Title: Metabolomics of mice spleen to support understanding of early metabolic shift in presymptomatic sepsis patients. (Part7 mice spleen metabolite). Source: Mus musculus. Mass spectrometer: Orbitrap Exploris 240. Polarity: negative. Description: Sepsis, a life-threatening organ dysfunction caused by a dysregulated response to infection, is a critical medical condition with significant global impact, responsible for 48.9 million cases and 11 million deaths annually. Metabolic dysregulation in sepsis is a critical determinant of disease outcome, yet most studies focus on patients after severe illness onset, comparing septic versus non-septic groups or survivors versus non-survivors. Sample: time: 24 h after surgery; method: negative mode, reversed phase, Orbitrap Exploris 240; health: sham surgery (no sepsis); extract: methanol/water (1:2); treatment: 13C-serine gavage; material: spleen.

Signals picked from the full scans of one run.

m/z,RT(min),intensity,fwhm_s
380.230,5.68,1.5e5,3
218.117,5.68,1.4e5,3
399.273,5.68,1.3e5,3
292.130,5.68,9.4e4,3
271.039,5.68,9.0e4,3
243.116,5.68,8.5e4,3
490.289,5.68,7.8e4,3
389.183,5.68,6.7e4,3
312.042,5.68,5.6e4,3
488.158,5.69,4.6e5,3
220.129,5.69,2.7e5,3
303.120,5.69,2.4e5,3
307.016,5.69,2.0e5,3
590.285,5.69,1.8e5,3
285.107,5.69,1.6e5,3
308.005,5.69,1.5e5,4
436.134,5.69,1.4e5,3
342.992,5.69,1.1e5,3
681.345,5.69,1.1e5,3
742.424,5.69,1.0e5,3
319.045,5.69,9.7e4,3
322.141,5.69,8.7e4,5
399.225,5.69,7.7e4,3
344.988,5.69,7.4e4,3
360.178,5.69,7.3e4,3
329.183,5.69,7.1e4,6
514.213,5.69,6.2e4,3
385.032,5.69,6.2e4,3
417.113,5.69,6.1e4,3
326.095,5.69,5.9e4,3
333.089,5.69,5.9e4,3
416.969,5.69,5.8e4,3
102.949,5.70,3.3e5,14
349.151,5.70,5.9e4,3
316.188,5.71,2.0e5,3
155.874,5.71,1.6e5,16
137.899,5.72,1.5e5,9
128.878,5.72,1.4e5,10
330.052,5.72,1.4e5,3
320.023,5.72,1.2e5,3
345.128,5.72,7.8e4,3
346.162,5.72,7.6e4,3
356.000,5.72,5.8e4,3
344.183,5.73,4.4e5,3
358.123,5.73,4.2e5,3
389.053,5.73,3.8e5,3
379.024,5.73,2.8e5,3
136.910,5.73,2.7e5,10
338.183,5.73,2.0e5,3
344.055,5.73,1.8e5,3
368.995,5.73,1.4e5,3
452.176,5.73,1.2e5,3
172.868,5.73,1.1e5,9
334.027,5.73,1.1e5,3
370.992,5.73,9.7e4,3
381.021,5.73,9.5e4,3
374.160,5.73,9.4e4,3
312.118,5.73,8.5e4,3
896.997,5.73,7.6e4,3
346.056,5.73,7.4e4,3
130.087,5.73,7.1e4,3
307.126,5.73,6.9e4,3
257.913,5.73,6.9e4,6
401.179,5.73,6.5e4,3
489.986,5.73,6.5e4,3
134.988,5.73,6.3e4,15
123.902,5.73,6.3e4,6
412.042,5.73,5.9e4,3
343.047,5.73,5.6e4,3
881.513,5.74,4.1e5,3
180.900,5.74,2.2e5,10
904.516,5.74,2.2e5,3
239.903,5.74,2.0e5,6
207.931,5.74,1.9e5,22
170.871,5.74,1.7e5,10
229.874,5.74,1.3e5,9
314.172,5.74,9.3e4,5
371.266,5.74,7.6e4,3
135.902,5.75,4.7e5,6
487.119,5.75,3.9e5,3
215.869,5.75,2.4e5,6
580.285,5.75,2.3e5,3
125.873,5.75,1.9e5,5
409.102,5.75,1.5e5,3
419.131,5.75,1.5e5,3
217.866,5.75,1.5e5,5
436.121,5.75,1.3e5,3
127.870,5.75,1.3e5,9
219.845,5.75,7.5e4,6
361.117,5.75,7.0e4,3
149.887,5.75,7.0e4,9
193.877,5.75,6.1e4,14
167.928,5.75,5.8e4,9
387.102,5.77,2.3e5,3
373.123,5.77,1.9e5,3
424.058,5.77,1.9e5,3
309.109,5.77,1.6e5,3
227.104,5.77,1.3e5,5
414.029,5.77,1.3e5,3
357.214,5.77,1.2e5,3
393.128,5.77,1.1e5,3
369.031,5.77,1.1e5,3
358.047,5.77,9.4e4,3
377.044,5.77,6.7e4,5
359.054,5.77,6.6e4,3
379.060,5.77,6.2e4,3
348.018,5.77,5.5e4,2
290.115,5.78,2.9e5,3
358.198,5.78,2.7e5,3
393.039,5.78,1.3e5,4
383.011,5.78,8.2e4,3
349.026,5.78,6.4e4,4
315.167,5.78,5.6e4,3
454.220,5.79,4.6e5,2
286.177,5.79,3.2e5,5
543.108,5.79,3.2e5,3
306.992,5.79,2.9e5,3
88.040,5.79,2.7e5,3
403.068,5.79,2.3e5,3
271.015,5.79,2.2e5,3
372.139,5.79,2.1e5,3
308.000,5.79,2.0e5,3
583.150,5.79,1.9e5,3
343.976,5.79,1.6e5,3
358.071,5.79,1.3e5,3
281.099,5.79,1.3e5,3
254.080,5.79,9.6e4,3
342.968,5.79,8.0e4,3
317.020,5.79,7.7e4,3
345.973,5.79,7.5e4,3
318.029,5.79,7.3e4,3
308.988,5.79,7.2e4,3
400.171,5.79,6.9e4,5
530.168,5.79,6.8e4,3
326.133,5.79,6.5e4,3
348.041,5.79,6.5e4,3
272.023,5.79,6.3e4,3
244.100,5.79,6.3e4,3
384.018,5.79,6.1e4,3
371.193,5.79,5.9e4,5
344.965,5.79,5.8e4,3
421.209,5.79,5.5e4,3
507.131,5.80,4.2e5,3
359.974,5.80,3.5e5,3
560.113,5.80,2.3e5,3
331.141,5.80,2.3e5,3
361.971,5.80,2.2e5,3
335.034,5.80,2.1e5,3
471.225,5.80,2.0e5,3
570.142,5.80,1.6e5,3
350.172,5.80,1.6e5,3
360.981,5.80,1.4e5,3
325.005,5.80,1.1e5,3
303.096,5.80,9.7e4,3
480.964,5.80,8.6e4,3
376.036,5.80,8.6e4,3
351.078,5.80,8.0e4,3
337.034,5.80,8.0e4,3
562.110,5.80,7.4e4,3
378.036,5.80,7.2e4,3
349.101,5.80,6.2e4,4
548.158,5.80,5.9e4,3
377.183,5.81,2.7e5,4
385.010,5.81,2.2e5,3
392.035,5.81,1.5e5,3
925.029,5.81,1.2e5,3
334.025,5.81,1.2e5,6
386.205,5.81,1.2e5,3
361.105,5.81,9.3e4,3
948.532,5.81,5.5e4,3
398.183,5.82,1.9e5,5
226.120,5.82,1.2e5,2
402.178,5.82,1.2e5,3
323.998,5.82,1.0e5,3
274.141,5.82,6.1e4,5
332.031,5.83,4.2e5,4
322.003,5.83,2.5e5,2
357.983,5.83,8.8e4,5
366.015,5.84,4.9e5,3
130.087,5.84,3.2e5,3
355.987,5.84,3.0e5,3
488.158,5.84,2.3e5,2
476.137,5.84,2.1e5,3
298.141,5.84,1.5e5,2
321.018,5.84,1.4e5,3
744.926,5.84,1.1e5,3
523.145,5.84,1.1e5,3
347.955,5.84,9.6e4,3
320.010,5.84,8.3e4,3
267.096,5.84,7.5e4,3
766.411,5.84,6.5e4,6
678.269,5.85,4.8e5,3
157.135,5.85,4.1e5,3
202.122,5.85,3.8e5,3
457.175,5.85,3.4e5,3
342.052,5.85,2.6e5,3
318.149,5.85,2.1e5,3
425.239,5.85,1.7e5,3
317.094,5.85,1.7e5,3
459.176,5.85,1.6e5,3
